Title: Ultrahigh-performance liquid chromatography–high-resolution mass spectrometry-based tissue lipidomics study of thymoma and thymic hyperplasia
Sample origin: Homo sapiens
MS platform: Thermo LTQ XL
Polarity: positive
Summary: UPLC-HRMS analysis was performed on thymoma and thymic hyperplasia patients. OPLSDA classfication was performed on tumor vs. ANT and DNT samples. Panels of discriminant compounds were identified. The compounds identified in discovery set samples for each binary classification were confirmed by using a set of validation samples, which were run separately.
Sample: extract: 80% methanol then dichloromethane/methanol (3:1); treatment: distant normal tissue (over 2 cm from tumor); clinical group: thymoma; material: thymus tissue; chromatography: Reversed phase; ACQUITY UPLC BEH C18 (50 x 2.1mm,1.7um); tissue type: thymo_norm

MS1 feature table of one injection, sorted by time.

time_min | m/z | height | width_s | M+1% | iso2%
5.14 | 626.213 | 8.0e3 | 7 | 35 | 27
5.14 | 196.746 | 5.0e3 | 12 | - | -
5.14 | 832.236 | 3.9e3 | 30 | - | -
5.19 | 100.111 | 2.5e4 | 88 | - | -
5.19 | 196.743 | 5.1e3 | 7 | - | -
5.19 | 704.519 | 4.6e3 | 13 | - | -
5.21 | 104.106 | 2.6e4 | 129 | - | -
5.21 | 240.180 | 7.5e3 | 93 | - | -
5.23 | 187.126 | 5.8e3 | 72 | - | -
5.23 | 161.070 | 3.8e3 | 13 | - | -
5.25 | 144.137 | 3.7e3 | 9 | - | -
5.27 | 111.055 | 4.9e3 | 10 | - | -
5.31 | 113.070 | 7.5e3 | 155 | - | -
5.31 | 139.049 | 6.0e3 | 16 | - | -
5.33 | 196.739 | 5.3e3 | 14 | - | -
5.34 | 114.054 | 3.5e3 | 20 | - | -
5.36 | 121.122 | 7.5e4 | 8 | - | -
5.36 | 726.528 | 5.9e4 | 8 | 39 | 7
5.36 | 698.497 | 4.1e4 | 8 | 33 | 8
5.36 | 150.112 | 7.7e3 | 31 | - | -
5.36 | 573.489 | 4.0e3 | 73 | - | -
5.40 | 146.080 | 3.6e3 | 16 | - | -
5.42 | 445.366 | 3.6e4 | 45 | - | -
5.42 | 628.584 | 6.7e3 | 9 | 43 | -
5.44 | 1153.716 | 7.7e3 | 6 | 79 | -
5.44 | 386.376 | 7.2e3 | 5 | - | -
5.44 | 196.735 | 5.6e3 | 19 | - | -
5.46 | 788.519 | 6.3e3 | 10 | - | -
5.46 | 1194.814 | 3.6e3 | 21 | - | -
5.47 | 488.392 | 8.3e3 | 26 | - | -
5.47 | 446.369 | 7.8e3 | 44 | - | -
5.49 | 336.007 | 3.2e3 | 26 | - | -
5.51 | 384.346 | 5.8e4 | 20 | 18 | -
5.51 | 324.216 | 3.9e4 | 80 | - | -
5.51 | 510.486 | 5.1e3 | 9 | 42 | -
5.51 | 316.963 | 4.2e3 | 10 | - | -
5.51 | 356.351 | 3.5e3 | 30 | - | -
5.51 | 623.605 | 3.2e3 | 6 | - | -
5.53 | 117.138 | 6.4e4 | 26 | - | -
5.53 | 250.956 | 5.6e4 | 77 | - | -
5.53 | 103.130 | 2.5e4 | 161 | - | -
5.53 | 267.982 | 1.3e4 | 24 | - | -
5.53 | 677.557 | 1.1e4 | 13 | 48 | 12
5.53 | 384.934 | 8.6e3 | 14 | - | -
5.53 | 602.475 | 8.2e3 | 6 | - | -
5.53 | 378.999 | 7.6e3 | 23 | - | -
5.53 | 494.563 | 7.4e3 | 13 | - | -
5.53 | 223.148 | 6.6e3 | 37 | - | -
5.53 | 531.348 | 6.2e3 | 36 | - | -
5.53 | 283.018 | 5.1e3 | 15 | - | -
5.53 | 487.037 | 4.1e3 | 11 | - | -
5.53 | 272.937 | 4.0e3 | 17 | - | -
5.53 | 318.942 | 3.6e3 | 11 | - | -
5.53 | 789.522 | 3.2e3 | 8 | - | -
5.53 | 431.382 | 3.2e3 | 17 | - | -
5.54 | 433.366 | 4.0e4 | 9 | 19 | -
5.54 | 338.341 | 2.2e4 | 9 | - | -
5.54 | 438.345 | 1.3e4 | 8 | 26 | -
5.54 | 431.350 | 1.2e4 | 8 | 31 | -
5.54 | 265.007 | 8.6e3 | 23 | - | -
5.54 | 476.408 | 7.4e3 | 10 | 28 | -
5.54 | 251.143 | 7.3e3 | 82 | - | -
5.54 | 196.738 | 7.3e3 | 6 | - | -
5.54 | 406.916 | 4.8e3 | 11 | - | -
5.54 | 122.080 | 4.4e3 | 9 | - | -
5.54 | 224.956 | 4.3e3 | 6 | - | -
5.54 | 259.965 | 4.3e3 | 5 | - | -
5.54 | 265.195 | 3.2e3 | 27 | - | -
5.54 | 359.010 | 3.2e3 | 6 | - | -
5.56 | 221.060 | 2.2e4 | 76 | - | -
5.56 | 198.629 | 3.8e3 | 8 | - | -
5.56 | 1195.817 | 3.5e3 | 21 | - | -
5.58 | 294.981 | 8.1e3 | 86 | - | -
5.58 | 151.096 | 6.9e3 | 8 | - | -
5.58 | 416.378 | 6.4e3 | 14 | - | -
5.58 | 416.353 | 5.6e3 | 12 | - | -
5.58 | 416.349 | 4.3e3 | 10 | - | -
5.58 | 180.080 | 3.5e3 | 15 | - | -
5.58 | 429.328 | 3.3e3 | 15 | - | -
5.60 | 415.355 | 8.1e3 | 10 | - | -
5.60 | 757.576 | 3.9e3 | 5 | - | -
5.60 | 432.236 | 3.9e3 | 19 | - | -
5.61 | 832.581 | 1.6e4 | 9 | 42 | -
5.61 | 151.061 | 4.8e3 | 8 | - | -
5.61 | 771.562 | 4.7e3 | 14 | 45 | -
5.61 | 738.503 | 4.4e3 | 10 | - | -
5.61 | 191.085 | 3.5e3 | 18 | - | -
5.63 | 654.563 | 3.2e3 | 20 | - | -
5.65 | 146.117 | 3.3e3 | 9 | - | -
5.67 | 166.086 | 5.2e3 | 9 | - | -
5.68 | 703.571 | 4.6e3 | 8 | 32 | -
5.70 | 600.589 | 4.0e3 | 9 | 43 | -
5.70 | 836.562 | 3.8e3 | 11 | - | -
5.70 | 425.361 | 3.4e3 | 40 | - | -
5.72 | 876.557 | 4.1e4 | 7 | 40 | 11
5.72 | 466.532 | 9.7e3 | 8 | 30 | -
5.74 | 721.583 | 4.5e3 | 10 | 56 | -
5.76 | 544.455 | 2.2e4 | 28 | - | -
5.76 | 175.163 | 5.6e3 | 114 | - | -
5.78 | 556.564 | 8.0e3 | 8 | 29 | -
5.78 | 692.519 | 5.0e3 | 9 | 46 | -
5.81 | 145.169 | 8.0e4 | 3 | - | -
5.81 | 902.572 | 1.7e4 | 13 | 50 | 16
5.88 | 540.559 | 2.9e4 | 6 | - | -
5.88 | 540.591 | 1.6e4 | 11 | 28 | -
5.88 | 640.564 | 1.1e4 | 10 | - | -
5.88 | 541.477 | 7.2e3 | 11 | 33 | -
5.88 | 540.292 | 3.3e3 | 7 | 87 | -
5.88 | 540.253 | 3.2e3 | 10 | - | -
5.90 | 540.511 | 7.9e4 | 9 | 32 | 9
5.90 | 540.488 | 2.0e4 | 11 | 37 | -
5.90 | 540.476 | 1.8e4 | 5 | 49 | -
5.90 | 540.606 | 1.4e4 | 10 | 39 | -
5.90 | 196.742 | 9.9e3 | 9 | - | -
5.90 | 198.634 | 5.7e3 | 35 | - | -
5.90 | 584.539 | 5.3e3 | 12 | 34 | -
5.90 | 540.764 | 4.3e3 | 9 | 57 | -
5.90 | 764.518 | 4.3e3 | 26 | - | -
5.90 | 782.537 | 3.9e3 | 12 | - | -
5.92 | 541.587 | 7.6e3 | 9 | - | -
5.93 | 541.515 | 4.0e4 | 9 | 17 | -
5.93 | 541.550 | 3.6e4 | 8 | 20 | 13
5.93 | 541.509 | 1.6e4 | 8 | 38 | -
5.93 | 135.135 | 1.2e4 | 12 | - | -
5.93 | 198.632 | 6.2e3 | 21 | - | -
5.93 | 135.386 | 5.9e3 | 12 | - | -
5.93 | 541.995 | 4.7e3 | 11 | - | -
5.93 | 135.260 | 4.2e3 | 10 | - | -
5.93 | 540.309 | 3.9e3 | 5 | 101 | -
5.95 | 196.740 | 1.0e4 | 4 | - | -
5.95 | 541.567 | 8.3e3 | 12 | - | -
5.95 | 794.523 | 5.1e3 | 16 | - | -
5.95 | 641.568 | 4.4e3 | 11 | - | -
5.95 | 429.320 | 4.4e3 | 12 | - | -
5.95 | 714.503 | 4.3e3 | 12 | - | -
5.95 | 618.220 | 3.8e3 | 15 | - | -
5.95 | 540.795 | 3.5e3 | 11 | - | -
5.95 | 540.758 | 3.5e3 | 5 | 102 | -
5.97 | 540.627 | 9.2e3 | 11 | - | -
5.97 | 540.427 | 7.8e3 | 14 | - | -
5.97 | 273.493 | 7.1e3 | 11 | - | -
5.97 | 540.393 | 5.3e3 | 10 | 51 | -
5.97 | 540.680 | 4.9e3 | 10 | - | -
5.98 | 540.497 | 2.2e4 | 9 | 42 | -
5.98 | 540.446 | 8.9e3 | 11 | 51 | -
6.00 | 540.577 | 2.3e4 | 11 | - | -
6.00 | 566.548 | 1.4e4 | 17 | 40 | -
6.00 | 852.556 | 1.1e4 | 10 | 46 | 20
6.00 | 196.744 | 9.6e3 | 7 | - | -
6.00 | 198.629 | 5.7e3 | 14 | - | -
6.00 | 540.431 | 5.6e3 | 8 | - | -
6.02 | 738.504 | 1.1e4 | 9 | - | -
6.07 | 739.507 | 5.8e3 | 12 | - | -
6.10 | 111.091 | 3.0e4 | 85 | - | -
6.10 | 878.572 | 2.8e4 | 11 | 45 | 12
6.10 | 719.566 | 7.5e3 | 13 | 40 | -
6.10 | 564.193 | 5.2e3 | 10 | 42 | -
6.12 | 540.156 | 8.0e3 | 10 | - | -
6.14 | 536.149 | 8.3e3 | 11 | - | -
6.14 | 470.418 | 6.4e3 | 34 | - | -
6.14 | 630.506 | 3.6e3 | 8 | - | -
6.14 | 592.563 | 3.6e3 | 10 | 35 | -
6.17 | 240.268 | 4.7e4 | 10 | 8 | -
6.17 | 283.299 | 1.2e4 | 11 | 15 | -
6.17 | 241.252 | 1.1e4 | 10 | - | -
6.19 | 631.493 | 3.6e3 | 9 | - | -
6.21 | 760.508 | 7.3e3 | 18 | 51 | -
6.21 | 822.596 | 5.5e3 | 11 | 62 | -
6.21 | 431.393 | 3.9e3 | 12 | - | -
6.21 | 416.372 | 3.8e3 | 48 | - | -
6.23 | 740.519 | 1.7e4 | 15 | 42 | 14
6.23 | 463.376 | 5.0e3 | 9 | - | -
6.23 | 218.211 | 4.5e3 | 8 | - | -
6.24 | 196.746 | 6.6e3 | 6 | - | -
6.26 | 544.455 | 4.2e4 | 13 | - | -
6.26 | 661.640 | 7.0e3 | 88 | - | -
6.26 | 503.467 | 5.4e3 | 14 | 37 | -
6.28 | 572.486 | 5.7e4 | 10 | 26 | 4
6.28 | 1194.815 | 4.1e4 | 9 | 69 | 26
6.28 | 430.392 | 1.0e4 | 12 | - | -
6.28 | 429.383 | 4.8e3 | 12 | - | -
6.28 | 903.574 | 4.3e3 | 13 | - | -
6.30 | 714.504 | 1.1e4 | 12 | 50 | -
6.30 | 430.395 | 6.9e3 | 10 | - | -
6.32 | 545.458 | 8.7e3 | 17 | 19 | -
6.33 | 556.527 | 5.8e3 | 10 | 41 | -
6.35 | 832.582 | 2.1e4 | 12 | 46 | 15
6.35 | 660.637 | 1.6e4 | 87 | - | -
6.35 | 770.566 | 1.3e4 | 14 | 40 | -
6.35 | 576.548 | 1.0e4 | 8 | 45 | -
6.35 | 494.563 | 6.5e3 | 51 | - | -
6.37 | 129.102 | 3.3e3 | 8 | - | -
6.39 | 1024.674 | 4.6e3 | 10 | 66 | -
6.41 | 554.475 | 1.6e4 | 10 | 35 | -
6.43 | 582.507 | 2.3e4 | 10 | 28 | -
6.44 | 436.341 | 7.7e4 | 65 | - | -
6.46 | 139.122 | 7.4e3 | 40 | - | -
6.46 | 686.554 | 3.7e3 | 53 | 61 | -
6.46 | 144.065 | 3.3e3 | 17 | - | -
6.48 | 324.216 | 3.6e4 | 36 | 11 | -
